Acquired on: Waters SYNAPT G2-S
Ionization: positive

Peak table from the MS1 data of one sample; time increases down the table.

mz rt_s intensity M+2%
298.9024 1363 1.4e2 -
184.8833 1366 7.2e2 -
357.8382 1366 6.0e2 -
354.8673 1366 3.9e2 -
309.8571 1366 3.2e2 -
252.8987 1366 2.7e2 -
264.8652 1366 2.4e2 -
457.7679 1366 2.2e2 -
486.7584 1366 1.8e2 -
357.8447 1371 7.1e2 -
469.7878 1371 4.2e2 -
337.8560 1371 3.4e2 -
341.8381 1371 2.4e2 -
387.8401 1371 2.1e2 -
327.8395 1371 2.0e2 -
464.7806 1371 1.9e2 -
156.0760 1371 1.9e2 -
266.9129 1371 1.8e2 -
382.8303 1371 1.8e2 -
311.8353 1374 4.9e2 -
282.9013 1374 4.7e2 -
363.8668 1374 4.0e2 -
235.1685 1374 3.5e2 -
664.1682 1374 3.4e2 -
357.8031 1374 3.0e2 -
252.9026 1374 2.9e2 -
172.8620 1374 2.5e2 -
217.1026 1374 2.3e2 -
152.9796 1374 2.1e2 -
427.7706 1374 1.9e2 -
321.8848 1374 1.5e2 -
184.8867 1378 7.5e2 -
392.8096 1378 4.5e2 -
139.9885 1378 3.8e2 -
281.0984 1378 2.9e2 -
325.8379 1378 2.9e2 -
392.8238 1378 2.2e2 -
242.8830 1378 2.1e2 -
258.8852 1382 5.3e2 -
257.8855 1382 4.9e2 -
